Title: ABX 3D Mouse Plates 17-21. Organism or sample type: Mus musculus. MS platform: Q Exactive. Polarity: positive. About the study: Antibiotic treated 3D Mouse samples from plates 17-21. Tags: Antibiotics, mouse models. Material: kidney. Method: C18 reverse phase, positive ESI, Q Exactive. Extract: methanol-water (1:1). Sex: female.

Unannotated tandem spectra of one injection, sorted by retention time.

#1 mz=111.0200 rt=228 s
mz=55.0183 | intensity=2
mz=55.0548 | intensity=8
mz=55.9349 | intensity=11
mz=56.9653 | intensity=5
mz=65.0391 | intensity=1
mz=67.0544 | intensity=1
mz=68.9630 | intensity=2
mz=69.0340 | intensity=1
mz=69.0701 | intensity=1
mz=69.9342 | intensity=28
mz=70.9421 | intensity=29
mz=70.9581 | intensity=77
mz=72.9375 | intensity=2
mz=77.9991 | intensity=4
mz=78.9991 | intensity=4
mz=83.0494 | intensity=5
mz=87.0041 | intensity=32
mz=88.0043 | intensity=100
mz=88.9523 | intensity=9
mz=88.9685 | intensity=22
mz=89.0020 | intensity=20
mz=90.9480 | intensity=2
mz=91.0544 | intensity=2
mz=93.0700 | intensity=2
mz=97.0096 | intensity=37
mz=98.0075 | intensity=7
mz=106.0145 | intensity=2
mz=106.9628 | intensity=1

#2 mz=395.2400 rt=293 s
mz=101.9761 | intensity=5
mz=137.0600 | intensity=6
mz=209.1151 | intensity=5
mz=281.1695 | intensity=5
mz=319.1517 | intensity=31
mz=395.2437 | intensity=100

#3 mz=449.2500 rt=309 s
mz=91.0295 | intensity=3
mz=107.0856 | intensity=3
mz=147.9382 | intensity=4
mz=164.8676 | intensity=3
mz=321.1673 | intensity=7
mz=449.2516 | intensity=100

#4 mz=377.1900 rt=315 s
mz=58.9310 | intensity=5
mz=63.9491 | intensity=6
mz=67.0543 | intensity=8
mz=69.0701 | intensity=8
mz=79.0547 | intensity=6
mz=81.0696 | intensity=7
mz=83.0856 | intensity=6
mz=85.0656 | intensity=7
mz=91.0541 | intensity=8
mz=93.0699 | intensity=7
mz=95.0863 | intensity=7
mz=105.0699 | intensity=13
mz=125.0973 | intensity=7
mz=133.1016 | intensity=7
mz=237.1105 | intensity=16
mz=292.3215 | intensity=8
mz=377.1930 | intensity=100

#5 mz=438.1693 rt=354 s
mz=55.0552 | intensity=4
mz=72.9376 | intensity=8
mz=73.9324 | intensity=5
mz=123.1391 | intensity=5
mz=135.1435 | intensity=5
mz=184.0738 | intensity=9
mz=309.1143 | intensity=7
mz=321.0776 | intensity=6
mz=347.1301 | intensity=26
mz=365.1406 | intensity=100
mz=366.1453 | intensity=8
mz=383.1501 | intensity=37

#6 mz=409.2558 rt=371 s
mz=80.9095 | intensity=5
mz=92.0942 | intensity=6
mz=156.0394 | intensity=10
mz=169.0466 | intensity=9
mz=189.1824 | intensity=6
mz=269.1360 | intensity=29
mz=321.1675 | intensity=8
mz=335.1655 | intensity=11
mz=387.1472 | intensity=8
mz=409.2535 | intensity=100

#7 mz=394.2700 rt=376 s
mz=91.0544 | intensity=1
mz=95.0852 | intensity=2
mz=184.0735 | intensity=2
mz=374.4533 | intensity=1
mz=394.2641 | intensity=100

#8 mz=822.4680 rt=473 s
mz=62.9823 | intensity=6
mz=86.0963 | intensity=4
mz=88.1105 | intensity=3
mz=88.9976 | intensity=25
mz=172.0259 | intensity=4
mz=184.0732 | intensity=59
mz=271.7361 | intensity=4
mz=327.2268 | intensity=100
mz=328.2300 | intensity=6
mz=430.1757 | intensity=16
mz=818.0776 | intensity=4

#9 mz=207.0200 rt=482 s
mz=74.9377 | intensity=1
mz=84.9597 | intensity=2
mz=113.9639 | intensity=2
mz=115.9641 | intensity=100
mz=116.9724 | intensity=5
mz=133.9747 | intensity=27
mz=138.9799 | intensity=1
mz=142.9749 | intensity=1
mz=156.9909 | intensity=3
mz=165.9909 | intensity=6
mz=184.0015 | intensity=11

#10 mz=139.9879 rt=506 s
mz=56.9653 | intensity=1
mz=57.9353 | intensity=18
mz=72.9374 | intensity=2
mz=74.0967 | intensity=9
mz=98.9612 | intensity=8
mz=113.9636 | intensity=1
mz=116.9719 | intensity=100
mz=117.9757 | intensity=1
mz=126.9673 | intensity=1
mz=139.9879 | intensity=4

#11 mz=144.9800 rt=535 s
mz=62.9294 | intensity=22
mz=103.9555 | intensity=13
mz=120.9649 | intensity=3
mz=121.9661 | intensity=100
mz=131.9615 | intensity=1
mz=144.9821 | intensity=4

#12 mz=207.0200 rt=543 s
mz=74.9377 | intensity=1
mz=84.9458 | intensity=1
mz=102.9561 | intensity=1
mz=113.9638 | intensity=3
mz=114.9662 | intensity=1
mz=115.9641 | intensity=100
mz=116.9723 | intensity=6
mz=131.9740 | intensity=1
mz=133.9746 | intensity=24
mz=138.9800 | intensity=1
mz=142.9746 | intensity=2
mz=156.9908 | intensity=3
mz=165.9909 | intensity=6
mz=184.0016 | intensity=10

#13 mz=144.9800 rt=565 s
mz=62.9295 | intensity=20
mz=103.9555 | intensity=12
mz=120.9650 | intensity=2
mz=121.9661 | intensity=100
mz=144.9822 | intensity=5

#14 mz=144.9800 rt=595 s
mz=62.9294 | intensity=16
mz=103.9555 | intensity=11
mz=120.9648 | intensity=2
mz=121.9661 | intensity=100
mz=144.9821 | intensity=5

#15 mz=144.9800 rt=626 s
mz=62.9294 | intensity=26
mz=103.9556 | intensity=13
mz=121.9661 | intensity=100
mz=144.9820 | intensity=3

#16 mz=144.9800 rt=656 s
mz=62.9295 | intensity=21
mz=103.9555 | intensity=11
mz=121.9662 | intensity=100
mz=122.9696 | intensity=1
mz=144.9823 | intensity=5

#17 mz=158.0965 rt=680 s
mz=65.0782 | intensity=5
mz=90.9769 | intensity=37
mz=158.0964 | intensity=100

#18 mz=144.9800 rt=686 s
mz=62.9294 | intensity=22
mz=80.9397 | intensity=1
mz=103.9555 | intensity=11
mz=121.9661 | intensity=100
mz=131.9615 | intensity=1
mz=144.9819 | intensity=5
